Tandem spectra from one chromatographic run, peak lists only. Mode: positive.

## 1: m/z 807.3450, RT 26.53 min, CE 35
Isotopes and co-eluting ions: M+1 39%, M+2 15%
# strong (>25%)
775.201 613.185
# weak (<25%)
645.160 684.216 652.192

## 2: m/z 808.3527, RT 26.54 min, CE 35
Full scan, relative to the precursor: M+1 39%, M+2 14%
# strong (>25%)
775.222 776.236 613.201
# weak (<25%)
614.308 645.130 646.180 684.169 652.212 685.186

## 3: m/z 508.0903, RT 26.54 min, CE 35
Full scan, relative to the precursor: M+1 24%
# strong (>25%)
476.157 492.055 490.118 475.528 487.163
# weak (<25%)
453.898 498.887 462.937 481.067 489.437 377.838 418.120 345.960 466.773 464.004 492.998 458.166 383.046 442.212 352.865 455.922 421.869 341.782 423.303 452.017 446.752 428.046 415.257 386.179 372.096 479.957 327.055 477.038 267.203 450.186 416.170

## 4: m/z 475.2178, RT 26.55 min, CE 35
# strong (>25%)
227.183
# weak (<25%)
457.088 209.185 439.023

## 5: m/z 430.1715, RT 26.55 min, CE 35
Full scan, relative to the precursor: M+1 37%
# strong (>25%)
231.120 189.159 273.177 377.226 248.140 255.175 266.114
# weak (<25%)
358.986 207.067 127.086 249.061 187.104 161.188 137.128 412.272 245.215 398.289 395.172 227.284 165.104 414.998 414.222 394.391 157.015 367.247 144.994 175.051 200.973 237.171 212.073 403.208 291.153

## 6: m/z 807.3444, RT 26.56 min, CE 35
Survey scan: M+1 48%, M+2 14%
# strong (>25%)
775.204 613.243
# weak (<25%)
645.154 684.171 652.147

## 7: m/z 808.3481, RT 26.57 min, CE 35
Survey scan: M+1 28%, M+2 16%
# strong (>25%)
775.234 776.196 613.210
# weak (<25%)
614.196 645.166 646.261 684.120 652.200 685.182

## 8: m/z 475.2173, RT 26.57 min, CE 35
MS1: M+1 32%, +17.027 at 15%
# strong (>25%)
227.194
# weak (<25%)
457.080 209.148 438.889

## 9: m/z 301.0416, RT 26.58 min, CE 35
# strong (>25%)
210.896 137.018 236.822 163.089
# weak (<25%)
147.028 178.924 210.234 260.008 236.118

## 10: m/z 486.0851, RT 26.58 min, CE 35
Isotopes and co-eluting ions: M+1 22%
# strong (>25%)
219.094 356.876 348.222
# weak (<25%)
410.965 380.129 179.143 202.179 308.063 251.014 162.072 350.107

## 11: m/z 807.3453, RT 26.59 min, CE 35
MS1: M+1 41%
# strong (>25%)
775.184 613.280
# weak (<25%)
645.193 684.223 652.237

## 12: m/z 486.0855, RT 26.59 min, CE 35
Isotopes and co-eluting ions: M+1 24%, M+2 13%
# strong (>25%)
219.098 356.847
# weak (<25%)
348.108 380.059 411.003 202.078 179.127 308.119 162.108 251.011 217.082

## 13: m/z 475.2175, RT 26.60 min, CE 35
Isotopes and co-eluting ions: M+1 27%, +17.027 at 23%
# strong (>25%)
227.172
# weak (<25%)
457.092 209.178 439.022 412.928

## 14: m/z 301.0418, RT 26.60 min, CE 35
# strong (>25%)
210.998 137.015 236.940 163.093 147.127
# weak (<25%)
179.026 236.273 259.987 105.007 152.938

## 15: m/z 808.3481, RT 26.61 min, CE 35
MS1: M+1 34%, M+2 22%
# strong (>25%)
775.228 776.238 613.182
# weak (<25%)
614.198 645.151 646.302 684.181 652.214 685.123

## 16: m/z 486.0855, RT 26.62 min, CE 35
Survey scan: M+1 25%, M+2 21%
# strong (>25%)
219.100 357.020
# weak (<25%)
348.181 380.148 411.024 202.117 179.046 308.095 162.099 251.105

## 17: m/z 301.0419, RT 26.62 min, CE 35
# strong (>25%)
137.079 236.765 163.001 147.033
# weak (<25%)
178.970 162.187 259.975 105.055 242.981 107.042 283.092 153.036

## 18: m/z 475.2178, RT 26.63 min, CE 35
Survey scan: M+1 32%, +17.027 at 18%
# strong (>25%)
227.166
# weak (<25%)
457.022 209.117 438.973

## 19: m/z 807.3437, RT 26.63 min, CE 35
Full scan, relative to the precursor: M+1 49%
# strong (>25%)
775.193 613.246
# weak (<25%)
645.092 684.225 652.242

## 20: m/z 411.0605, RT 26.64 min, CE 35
# strong (>25%)
395.002 392.233 393.170 305.035 396.107
# weak (<25%)
321.359 368.367 383.080 367.280 254.857 366.448 215.200 273.008 351.295 249.064 339.182 343.901 232.923 311.259 378.950 365.278 350.165 294.976 347.135 354.957 341.217 397.234 323.146 303.273 374.374 309.342 149.038 238.984 379.712 337.738 357.919

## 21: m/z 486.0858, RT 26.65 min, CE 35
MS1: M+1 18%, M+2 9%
# strong (>25%)
219.075 356.866
# weak (<25%)
348.125 411.048 380.165 202.060 179.096 308.094 162.082 251.058

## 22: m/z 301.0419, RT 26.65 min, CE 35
# strong (>25%)
210.818 137.059 236.756 163.135
# weak (<25%)
146.902 179.032 283.248 259.788 153.029

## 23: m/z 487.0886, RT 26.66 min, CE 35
# strong (>25%)
219.132 220.125 357.942 356.913
# weak (<25%)
349.123 412.043 348.129 381.092 179.123 202.094 309.184 350.139 203.217 308.127 380.162 410.990 180.135 162.132 471.015 252.135 217.052 469.197

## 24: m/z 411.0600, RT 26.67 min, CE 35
# strong (>25%)
395.061 305.092 396.048 392.443
# weak (<25%)
249.162 393.303 255.031 367.226 401.774 369.098 382.957 320.823 364.974 406.686 322.244 227.178 297.055 336.139 294.816 271.066 385.838 347.245 341.206 381.144 259.263 353.010 342.282 335.051 307.858 403.259 215.168 384.386 351.253 369.704 339.674 388.051

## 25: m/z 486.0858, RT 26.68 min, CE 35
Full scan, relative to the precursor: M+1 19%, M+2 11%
# strong (>25%)
219.109 356.914
# weak (<25%)
348.094 380.118 410.911 202.093 179.112 308.154 162.054 251.033

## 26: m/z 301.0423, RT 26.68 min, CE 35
# strong (>25%)
210.911 260.044 137.042 283.093 243.172 255.019 282.309 163.189
# weak (<25%)
245.014 147.099 269.098 210.177 285.089 213.072 273.054 256.982 283.973 272.248 187.181 241.266 280.079 227.088 172.961 286.109 265.308 228.824 215.118 177.055 194.919 251.248 216.192 225.023 235.238 183.088 277.847 280.944

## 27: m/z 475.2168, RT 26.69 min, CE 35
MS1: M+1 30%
# strong (>25%)
227.121
# weak (<25%)
457.117 209.228 431.182 456.493 389.045

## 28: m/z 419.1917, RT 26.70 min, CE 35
# strong (>25%)
396.058 407.890 288.251 378.141 397.334 410.385 406.891
# weak (<25%)
373.987 403.833 391.658 382.294 254.945 333.165 241.219 261.015 350.288 367.896 402.955 400.851 372.995 408.749 383.245 186.984 375.711 366.819 315.229 198.921 359.025 399.944 313.271 242.821 275.135 387.174 374.995 411.233 289.047

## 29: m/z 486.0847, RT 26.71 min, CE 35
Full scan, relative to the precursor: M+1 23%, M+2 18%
# strong (>25%)
219.107 356.890
# weak (<25%)
348.066 410.971 380.126 202.055 179.105 308.103 161.977 251.164 217.056

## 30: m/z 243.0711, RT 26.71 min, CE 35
# strong (>25%)
201.915 222.016 225.091 215.010 230.989 199.049
# weak (<25%)
173.163 228.134 229.143 231.885 185.036 226.015 207.017 197.189 186.224 85.025 211.219 172.072 88.054 205.104 234.181 154.098 117.091 189.076 140.949 179.230 157.863 182.787 147.162 167.017 136.910 205.951 226.783 168.130 213.067 198.010

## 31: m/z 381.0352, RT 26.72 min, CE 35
# strong (>25%)
312.921 311.929

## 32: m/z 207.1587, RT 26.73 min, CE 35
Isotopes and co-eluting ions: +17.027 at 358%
# strong (>25%)
151.088 133.052 145.125 191.116
# weak (<25%)
89.067 193.080 191.967

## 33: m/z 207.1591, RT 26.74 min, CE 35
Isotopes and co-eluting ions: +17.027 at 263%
# strong (>25%)
151.185 145.164 191.002
# weak (<25%)
192.988 192.075

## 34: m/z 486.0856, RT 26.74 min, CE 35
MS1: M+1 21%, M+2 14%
# strong (>25%)
219.065 356.938
# weak (<25%)
348.101 380.028 410.905 179.019 202.103 162.146 350.174 308.214 250.988 356.322 468.017 272.938

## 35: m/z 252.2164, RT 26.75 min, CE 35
# strong (>25%)
207.107
# weak (<25%)
211.064 235.884 234.109 236.958

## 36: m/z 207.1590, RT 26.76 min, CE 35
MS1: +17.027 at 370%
# strong (>25%)
151.075 133.132 145.076 190.986
# weak (<25%)
89.117 193.075

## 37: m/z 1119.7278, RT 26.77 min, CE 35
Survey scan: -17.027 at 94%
# strong (>25%)
1062.224 1092.190 891.770 831.441 624.187 1004.413 805.442 684.702 837.396 1021.389 957.207 965.293 759.192
# weak (<25%)
819.160 733.557 907.238 867.288

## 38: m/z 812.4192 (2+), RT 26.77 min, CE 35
# strong (>25%)
737.226 681.042
# weak (<25%)
738.047 680.219 788.879 1166.518 723.159 794.165 1165.500 802.712 789.536 666.679 1223.569 724.113 1164.492 1066.454 1067.471 682.185 728.581 1167.576 1222.541

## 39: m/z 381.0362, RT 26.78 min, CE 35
# strong (>25%)
312.960 311.977

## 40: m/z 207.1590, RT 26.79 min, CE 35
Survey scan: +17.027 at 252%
# strong (>25%)
151.058 133.163 145.178 191.040
# weak (<25%)
89.084 193.044

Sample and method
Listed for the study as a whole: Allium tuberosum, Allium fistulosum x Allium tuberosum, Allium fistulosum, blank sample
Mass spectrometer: LTQ-FT (Thermo Fisher Scientific)
Run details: tissue: leaf; organism: Allium fistulosum x Allium tuberosum; cultivar: Nakamidori
Dataset: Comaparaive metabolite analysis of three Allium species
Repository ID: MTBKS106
